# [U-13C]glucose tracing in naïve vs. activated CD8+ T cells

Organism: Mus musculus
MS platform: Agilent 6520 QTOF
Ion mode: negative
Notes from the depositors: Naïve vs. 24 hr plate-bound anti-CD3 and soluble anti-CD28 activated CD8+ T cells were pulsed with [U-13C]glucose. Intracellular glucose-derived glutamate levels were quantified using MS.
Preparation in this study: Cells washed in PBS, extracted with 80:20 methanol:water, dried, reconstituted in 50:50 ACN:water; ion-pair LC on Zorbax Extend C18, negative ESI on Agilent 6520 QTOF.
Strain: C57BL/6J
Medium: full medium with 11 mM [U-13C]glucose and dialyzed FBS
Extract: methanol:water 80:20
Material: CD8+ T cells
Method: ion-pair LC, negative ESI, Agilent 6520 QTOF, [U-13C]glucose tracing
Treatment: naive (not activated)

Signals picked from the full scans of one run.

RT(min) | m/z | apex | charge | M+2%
3.84 | 307.116 | 1.1e4 | - | -
3.91 | 165.019 | 6.5e3 | - | -
3.91 | 233.084 | 5.3e3 | - | -
3.91 | 130.039 | 4.4e3 | - | -
3.92 | 128.036 | 5.3e5 | - | -
3.92 | 257.080 | 2.7e4 | - | -
3.92 | 161.045 | 4.4e3 | - | -
3.93 | 103.003 | 5.2e3 | - | -
3.93 | 129.038 | 3.1e4 | - | -
3.93 | 219.069 | 6.5e3 | 1 | -
3.94 | 175.029 | 5.2e3 | - | -
3.94 | 246.069 | 4.2e3 | - | -
3.95 | 247.065 | 1.4e4 | 1 | -
3.95 | 235.006 | 3.8e3 | - | -
3.96 | 119.035 | 1.2e4 | 1 | -
3.97 | 100.958 | 7.1e3 | - | -
3.98 | 202.999 | 4.4e3 | - | -
3.98 | 269.133 | 4.2e3 | 1 | -
3.99 | 191.073 | 4.0e3 | - | -
4.03 | 147.030 | 3.8e4 | - | -
4.03 | 447.141 | 7.1e3 | 1 | 10
4.06 | 61.987 | 1.1e4 | - | -
4.06 | 139.007 | 4.3e3 | - | -
4.08 | 304.080 | 3.9e3 | 1 | -
4.17 | 371.064 | 8.9e3 | 1 | -
4.25 | 133.014 | 1.5e4 | - | -
4.28 | 983.014 | 3.7e3 | - | -
4.29 | 173.010 | 7.7e3 | - | -
4.32 | 353.054 | 5.6e4 | 1 | 8
4.33 | 133.992 | 1.1e4 | - | -
4.33 | 226.986 | 4.2e3 | - | -
4.34 | 447.141 | 2.1e4 | 1 | -
4.34 | 174.041 | 1.2e4 | - | -
4.34 | 117.019 | 4.0e3 | - | -
4.35 | 128.011 | 1.8e4 | - | -
4.36 | 112.986 | 3.7e5 | - | -
4.36 | 68.995 | 8.8e4 | - | -
4.41 | 273.130 | 2.0e4 | 2 | -
4.50 | 113.988 | 8.6e3 | - | -
4.58 | 270.946 | 1.2e4 | - | -
4.59 | 272.944 | 1.3e4 | 1 | -
4.62 | 226.993 | 9.9e3 | 1 | 30
4.63 | 128.010 | 1.9e4 | - | -
4.63 | 305.012 | 1.1e4 | 1 | 6
4.66 | 568.362 | 2.3e4 | 1 | 7
4.66 | 588.331 | 4.5e3 | 1 | -
4.69 | 566.347 | 1.8e4 | 1 | -
4.69 | 436.283 | 6.2e3 | 1 | -
4.70 | 498.289 | 5.3e3 | 1 | 35
4.72 | 540.331 | 5.3e4 | 1 | 5
4.72 | 530.302 | 4.8e3 | 1 | 34
4.76 | 480.309 | 1.1e4 | 1 | 6
4.76 | 568.362 | 2.1e4 | 1 | 7
4.76 | 588.330 | 3.8e3 | 1 | -
4.78 | 478.294 | 3.8e3 | 1 | -
4.78 | 566.346 | 1.8e4 | 1 | -
4.79 | 436.282 | 5.1e3 | 1 | -
4.81 | 540.331 | 4.6e4 | 1 | 6
4.81 | 452.278 | 4.2e3 | 1 | -
4.83 | 175.024 | 2.5e4 | - | -
4.90 | 452.278 | 4.0e3 | 1 | -
4.91 | 149.045 | 8.8e3 | - | -
4.91 | 966.001 | 6.3e3 | 1 | -
4.98 | 135.031 | 3.8e3 | - | -
5.10 | 119.035 | 3.6e3 | - | -
5.11 | 1033.988 | 8.4e3 | - | -
5.13 | 524.251 | 6.2e3 | 1 | -
5.17 | 524.244 | 6.6e3 | - | -
5.18 | 128.959 | 4.9e3 | - | -
5.19 | 248.080 | 3.6e3 | 2 | -
5.21 | 289.067 | 7.1e3 | - | -
5.24 | 151.025 | 6.1e3 | - | -
5.25 | 157.036 | 1.2e4 | 1 | -
5.28 | 130.087 | 1.9e4 | 1 | -
5.30 | 168.066 | 4.8e3 | 1 | -
5.30 | 204.038 | 3.7e3 | - | -
5.32 | 196.073 | 7.5e3 | - | -
5.32 | 146.082 | 3.8e3 | 1 | -
5.34 | 132.867 | 4.1e3 | - | -
5.34 | 191.019 | 3.3e4 | 1 | 7
5.34 | 164.071 | 4.5e3 | 1 | -
5.35 | 124.991 | 2.4e4 | - | -
5.35 | 955.972 | 1.1e4 | 1 | 36
5.36 | 134.866 | 3.9e3 | - | -
5.37 | 162.838 | 1.4e4 | 1 | -
5.40 | 197.808 | 1.7e4 | - | -
5.45 | 160.842 | 1.6e4 | - | -
5.45 | 164.836 | 4.8e3 | - | -
5.49 | 195.811 | 1.3e4 | - | -
5.50 | 599.333 | 5.0e3 | 1 | -
5.53 | 179.057 | 4.7e3 | - | -
5.56 | 199.805 | 8.8e3 | - | -
5.59 | 955.996 | 1.1e4 | 1 | 36
5.65 | 955.971 | 1.1e4 | 1 | -
5.65 | 480.562 | 5.0e3 | - | -
5.66 | 482.558 | 5.8e3 | - | -
5.72 | 1004.107 | 5.0e3 | 1 | 87
5.73 | 1002.110 | 4.6e3 | - | -
5.76 | 486.563 | 3.7e3 | - | -
5.77 | 782.303 | 4.5e3 | - | -
5.77 | 256.770 | 1.3e4 | - | -
5.77 | 558.501 | 7.7e3 | - | -
5.77 | 630.438 | 6.0e3 | - | -
5.77 | 258.767 | 2.0e4 | - | -
5.77 | 556.503 | 8.4e3 | - | -
5.77 | 554.506 | 6.2e3 | - | -
5.77 | 704.372 | 4.7e3 | - | -
5.77 | 404.639 | 4.1e3 | - | -
5.77 | 708.368 | 4.0e3 | - | -
5.77 | 778.307 | 4.0e3 | - | -
5.78 | 332.702 | 2.3e4 | - | -
5.78 | 334.699 | 1.9e4 | - | -
5.78 | 330.705 | 1.3e4 | - | -
5.78 | 260.765 | 1.2e4 | - | -
5.78 | 184.833 | 1.1e4 | - | -
5.78 | 480.571 | 8.7e3 | - | -
5.78 | 484.566 | 7.4e3 | - | -
5.78 | 410.631 | 5.6e3 | - | -
5.78 | 780.305 | 5.4e3 | - | -
5.78 | 634.433 | 4.2e3 | - | -
5.78 | 560.498 | 4.2e3 | - | -
5.78 | 108.902 | 1.4e5 | - | -
5.78 | 110.899 | 1.1e5 | - | -
5.78 | 482.569 | 1.1e4 | - | -
5.78 | 182.836 | 9.8e3 | - | -
5.78 | 406.636 | 9.3e3 | - | -
5.78 | 408.634 | 9.2e3 | - | -
5.78 | 336.697 | 8.5e3 | - | -
5.78 | 632.436 | 6.6e3 | - | -
5.78 | 706.370 | 5.0e3 | - | -
5.78 | 628.440 | 4.3e3 | - | -
5.78 | 262.762 | 4.1e3 | - | -
5.79 | 112.896 | 2.2e4 | - | -
5.79 | 186.830 | 4.9e3 | - | -
5.84 | 199.804 | 8.0e3 | - | -
5.87 | 113.989 | 4.0e3 | - | -
5.88 | 197.808 | 1.6e4 | - | -
5.89 | 162.838 | 1.3e4 | - | -
5.89 | 164.835 | 4.7e3 | - | -
5.89 | 160.842 | 1.4e4 | - | -
5.89 | 195.811 | 1.2e4 | - | -
5.90 | 215.032 | 4.6e3 | - | -
5.91 | 112.986 | 1.7e5 | - | -
5.92 | 68.996 | 4.0e4 | 1 | -
5.93 | 957.971 | 4.1e3 | 1 | -
5.93 | 955.972 | 1.1e4 | - | -
5.98 | 736.481 | 9.9e3 | - | -
5.98 | 740.480 | 4.1e3 | - | -
5.99 | 591.581 | 3.7e3 | - | -
5.99 | 324.767 | 1.4e4 | - | -
5.99 | 649.541 | 5.8e3 | - | -
6.00 | 676.523 | 1.3e4 | - | -
6.00 | 330.759 | 9.6e3 | - | -
6.00 | 382.727 | 7.6e3 | - | -
6.00 | 648.542 | 6.2e3 | - | -
6.00 | 764.463 | 3.8e3 | - | -
6.00 | 210.844 | 2.3e4 | - | -
6.00 | 384.725 | 1.7e4 | - | -
6.00 | 562.600 | 1.7e4 | - | -
6.00 | 558.606 | 1.3e4 | - | -
6.00 | 852.401 | 1.0e4 | 1 | -
6.00 | 616.566 | 9.8e3 | - | -
6.00 | 970.320 | 8.4e3 | - | -
6.00 | 734.484 | 8.1e3 | - | -
6.00 | 440.688 | 7.6e3 | - | -
6.00 | 674.526 | 6.7e3 | 1 | -
6.00 | 850.404 | 5.9e3 | - | -
6.00 | 650.541 | 5.0e3 | - | -
6.00 | 974.318 | 4.6e3 | 1 | 50
6.00 | 795.440 | 4.1e3 | - | -
6.00 | 966.324 | 3.9e3 | 1 | -
6.00 | 566.600 | 3.8e3 | - | -
6.01 | 268.805 | 7.2e4 | - | -
6.01 | 266.807 | 4.4e4 | - | -
6.01 | 444.682 | 2.3e4 | - | -
6.01 | 208.847 | 1.7e4 | - | -
6.01 | 386.722 | 1.7e4 | - | -
6.01 | 796.438 | 1.6e4 | 1 | 63
6.01 | 388.719 | 9.4e3 | - | -
6.01 | 1026.283 | 6.2e3 | 1 | -
6.01 | 910.361 | 5.7e3 | 1 | -
6.01 | 914.358 | 5.1e3 | 1 | 66
6.01 | 556.608 | 4.3e3 | - | -
6.01 | 92.928 | 7.7e4 | - | -
6.01 | 94.925 | 4.8e4 | - | -
6.01 | 328.762 | 2.3e4 | - | -
6.01 | 560.602 | 1.9e4 | - | -
6.01 | 618.563 | 1.9e4 | 1 | 99
6.01 | 500.645 | 1.8e4 | - | -
6.01 | 96.922 | 1.4e4 | - | -
6.01 | 212.841 | 1.1e4 | - | -
6.01 | 154.881 | 9.7e3 | - | -
6.01 | 506.636 | 8.0e3 | - | -
6.01 | 1028.281 | 7.9e3 | - | -
6.01 | 1030.277 | 7.4e3 | 1 | 68
6.01 | 498.648 | 5.8e3 | - | -
6.01 | 590.582 | 4.3e3 | - | -
6.01 | 677.523 | 4.3e3 | - | -
6.01 | 766.461 | 4.2e3 | 1 | -
6.01 | 824.421 | 3.8e3 | - | -
6.01 | 150.887 | 2.9e4 | - | -
6.01 | 326.765 | 2.8e4 | - | -
6.01 | 152.884 | 2.8e4 | - | -
6.01 | 442.685 | 1.9e4 | - | -
6.01 | 794.441 | 1.8e4 | - | -
6.01 | 678.520 | 1.4e4 | 1 | 72
6.01 | 792.444 | 1.3e4 | - | -
6.01 | 622.558 | 1.1e4 | - | -
6.01 | 564.597 | 9.3e3 | - | -
6.01 | 738.478 | 8.0e3 | 1 | -
6.01 | 972.318 | 6.9e3 | - | -
6.01 | 448.676 | 5.8e3 | - | -
6.01 | 790.447 | 5.3e3 | - | -
6.01 | 737.481 | 4.1e3 | - | -
6.01 | 735.483 | 3.8e3 | - | -
6.02 | 270.802 | 4.7e4 | - | -
6.02 | 502.642 | 2.3e4 | 1 | 72
6.02 | 446.679 | 1.5e4 | - | -
6.02 | 854.399 | 9.8e3 | 1 | 64
6.02 | 912.359 | 6.4e3 | 1 | -
6.02 | 800.439 | 5.3e3 | - | -
6.02 | 647.544 | 5.2e3 | - | -
6.02 | 272.798 | 1.4e4 | - | -
6.02 | 968.322 | 6.7e3 | 1 | -
6.02 | 624.562 | 5.3e3 | - | -
6.02 | 682.520 | 5.3e3 | - | -
6.02 | 621.561 | 4.2e3 | - | -
6.02 | 765.463 | 4.1e3 | - | -
6.02 | 589.584 | 4.1e3 | - | -
6.03 | 628.589 | 4.0e3 | - | -
6.05 | 286.861 | 8.9e3 | - | -
6.05 | 288.859 | 8.4e3 | - | -
6.05 | 218.875 | 5.4e3 | - | -
6.05 | 955.971 | 5.0e3 | 1 | 38
6.05 | 346.816 | 4.5e3 | - | -
6.05 | 104.954 | 1.3e4 | - | -
6.05 | 228.903 | 8.6e3 | - | -
6.05 | 298.887 | 8.6e3 | - | -
6.05 | 170.944 | 6.2e3 | - | -
6.05 | 354.848 | 4.4e3 | - | -
6.05 | 618.766 | 4.1e3 | - | -
6.05 | 422.835 | 4.0e3 | - | -
6.05 | 356.846 | 4.0e3 | - | -
6.05 | 550.778 | 4.0e3 | - | -
6.05 | 482.791 | 3.7e3 | - | -
6.05 | 676.726 | 3.7e3 | - | -
6.05 | 102.957 | 3.9e4 | - | -
6.05 | 296.890 | 1.3e4 | - | -
6.05 | 364.878 | 7.4e3 | - | -
6.05 | 434.862 | 5.6e3 | - | -
6.05 | 366.874 | 5.2e3 | - | -
6.05 | 560.808 | 5.0e3 | - | -
6.05 | 558.811 | 4.8e3 | - | -
6.05 | 696.784 | 4.6e3 | 1 | 35
6.05 | 628.797 | 4.6e3 | - | -
6.05 | 490.824 | 4.5e3 | - | -
6.05 | 694.787 | 4.4e3 | - | -
6.05 | 492.821 | 3.9e3 | - | -
6.06 | 238.931 | 2.2e4 | 1 | 35
6.06 | 636.827 | 8.2e3 | - | -
6.06 | 568.840 | 8.2e3 | - | -
6.06 | 500.853 | 7.7e3 | - | -
6.06 | 432.865 | 6.9e3 | - | -
6.06 | 230.900 | 5.7e3 | - | -
6.06 | 376.904 | 5.4e3 | - | -
6.06 | 502.849 | 5.1e3 | - | -
6.06 | 570.838 | 4.9e3 | - | -
6.06 | 638.824 | 4.8e3 | - | -
6.06 | 626.800 | 4.3e3 | - | -
6.06 | 764.772 | 3.8e3 | - | -
6.06 | 306.919 | 2.1e4 | 1 | 36
6.06 | 772.803 | 6.0e3 | 1 | 74
6.07 | 442.894 | 1.6e4 | - | -
6.07 | 374.907 | 1.5e4 | - | -
6.07 | 704.815 | 7.1e3 | 1 | -
6.07 | 908.777 | 3.8e3 | - | -
6.07 | 510.881 | 1.6e4 | 1 | 35
6.07 | 444.891 | 5.6e3 | - | -
6.07 | 840.789 | 4.3e3 | 1 | 73
6.07 | 578.869 | 1.6e4 | 1 | 36
6.07 | 646.856 | 1.3e4 | - | -
6.07 | 714.844 | 1.3e4 | - | -
6.08 | 850.819 | 9.9e3 | - | -
6.08 | 648.855 | 4.9e3 | 1 | -
6.08 | 782.831 | 1.2e4 | 1 | 32
6.09 | 918.807 | 7.1e3 | - | -
6.09 | 716.842 | 4.7e3 | - | -
6.10 | 986.794 | 5.4e3 | 1 | 39
6.10 | 1054.781 | 4.4e3 | - | -
6.12 | 821.840 | 4.7e3 | 1 | 10
6.12 | 855.835 | 4.8e3 | - | -
6.12 | 889.828 | 4.6e3 | - | -
6.12 | 923.823 | 4.1e3 | 1 | -
6.12 | 787.848 | 4.6e3 | - | -
6.12 | 957.817 | 3.8e3 | 1 | -
6.13 | 991.811 | 3.7e3 | 1 | -
6.17 | 249.963 | 4.9e3 | - | -
6.18 | 316.948 | 8.7e4 | - | -
6.18 | 894.842 | 1.0e4 | - | -
6.18 | 521.914 | 6.1e3 | - | -
6.18 | 657.888 | 5.9e3 | - | -
6.19 | 588.898 | 6.9e4 | - | -
6.19 | 180.973 | 3.7e4 | - | -
6.19 | 860.848 | 3.3e4 | - | -
6.19 | 248.961 | 9.7e4 | - | -
6.19 | 452.923 | 7.2e4 | - | -
6.19 | 861.354 | 4.0e3 | - | -
6.20 | 928.836 | 2.5e4 | 1 | -
6.20 | 826.855 | 1.1e4 | - | -
6.20 | 1200.786 | 9.0e3 | 1 | -
6.20 | 827.357 | 3.8e3 | - | -
6.20 | 520.911 | 6.9e4 | - | -
6.20 | 384.935 | 6.6e4 | - | -
6.20 | 724.873 | 4.3e4 | - | -
6.20 | 1132.798 | 1.1e4 | - | -
6.20 | 589.901 | 7.0e3 | 1 | -
6.20 | 1166.794 | 5.3e3 | - | -
6.20 | 792.861 | 4.1e4 | 1 | -
6.21 | 996.824 | 1.8e4 | - | -
6.22 | 1234.780 | 4.5e3 | - | -
6.22 | 962.830 | 8.7e3 | 1 | -
6.22 | 1268.774 | 7.2e3 | - | -
6.23 | 861.851 | 5.3e3 | - | -
6.23 | 725.876 | 5.2e3 | 1 | -
6.23 | 453.926 | 5.8e3 | - | -
6.24 | 1336.762 | 5.6e3 | - | -
6.25 | 317.951 | 5.2e3 | - | -
6.29 | 657.934 | 5.8e3 | - | -
6.29 | 929.880 | 4.7e3 | - | -
6.29 | 521.972 | 4.5e3 | - | -
6.29 | 793.904 | 5.9e3 | - | -
6.29 | 725.922 | 5.7e3 | - | -
6.29 | 861.894 | 5.5e3 | - | -
6.29 | 966.001 | 1.1e4 | 1 | -
6.29 | 453.985 | 4.5e3 | - | -
6.29 | 997.867 | 4.2e3 | - | -
6.29 | 386.000 | 3.8e3 | - | -
6.36 | 1098.806 | 6.2e3 | 1 | 7
6.36 | 758.867 | 8.3e3 | 1 | -
6.36 | 453.924 | 5.7e3 | - | -
6.36 | 793.863 | 5.5e3 | 1 | -
6.36 | 861.350 | 3.9e3 | 2 | -
6.36 | 895.352 | 3.7e3 | 1 | -
6.36 | 1302.770 | 3.7e3 | 1 | -
6.36 | 963.333 | 3.6e3 | - | -
6.36 | 656.886 | 4.7e4 | 1 | -
6.36 | 1064.811 | 1.4e4 | 1 | 8
6.36 | 1030.818 | 7.7e3 | 1 | -
6.36 | 1404.750 | 4.5e3 | 1 | 12
6.37 | 589.900 | 7.2e3 | 1 | -
6.37 | 725.876 | 5.4e3 | 1 | -
6.37 | 385.939 | 4.8e3 | - | -
6.38 | 1007.841 | 4.4e3 | 1 | 20
6.38 | 735.896 | 1.1e4 | - | -
6.38 | 803.881 | 9.5e3 | - | -
6.38 | 939.857 | 7.1e3 | - | -
6.38 | 1007.847 | 5.5e3 | 1 | 15
6.38 | 1075.833 | 5.1e3 | 1 | 14
6.38 | 599.919 | 1.5e4 | - | -
6.38 | 667.907 | 1.5e4 | 1 | 10
6.38 | 735.893 | 1.1e4 | - | -
6.38 | 871.867 | 7.6e3 | 1 | 15
6.39 | 531.932 | 1.7e4 | - | -
6.39 | 395.957 | 2.2e4 | 1 | 7
6.39 | 463.944 | 1.8e4 | 1 | 8
6.39 | 882.890 | 4.9e3 | 1 | -
6.40 | 259.982 | 2.7e4 | - | -
6.40 | 610.941 | 8.5e3 | 1 | 12
6.40 | 746.916 | 7.5e3 | 1 | 16
6.40 | 678.929 | 7.5e3 | 1 | 15
6.40 | 814.902 | 6.1e3 | 1 | 21
6.40 | 385.932 | 3.7e3 | - | -
6.40 | 124.007 | 8.7e4 | 1 | 5
6.40 | 191.994 | 5.8e4 | 1 | 5
6.40 | 327.969 | 2.4e4 | 1 | 7
6.40 | 271.004 | 1.6e4 | 1 | 10
6.40 | 406.979 | 9.6e3 | 1 | 12
6.40 | 474.966 | 9.5e3 | 1 | 14
6.40 | 542.954 | 8.6e3 | 1 | 14
6.40 | 338.991 | 6.8e3 | 1 | -
6.40 | 181.968 | 4.9e3 | - | -
6.40 | 757.938 | 3.8e3 | - | -
6.40 | 825.924 | 3.6e3 | 1 | -
6.42 | 181.071 | 5.6e3 | - | -
6.42 | 724.872 | 6.1e3 | - | -
6.42 | 792.859 | 4.7e3 | - | -
6.43 | 888.794 | 3.7e3 | 1 | -
6.44 | 752.819 | 5.1e3 | - | -
6.44 | 820.806 | 4.3e3 | - | -
6.44 | 548.858 | 7.8e3 | - | -
6.44 | 616.845 | 7.8e3 | - | -
6.44 | 526.876 | 7.0e3 | 1 | -
6.44 | 684.832 | 6.1e3 | - | -
6.45 | 322.914 | 1.6e4 | 1 | -
6.45 | 390.901 | 1.3e4 | 1 | -
6.45 | 458.888 | 9.6e3 | - | -
6.45 | 690.798 | 4.9e3 | - | -
6.45 | 668.816 | 4.6e3 | - | -
6.45 | 758.786 | 4.0e3 | - | -
6.46 | 254.926 | 2.2e4 | - | -
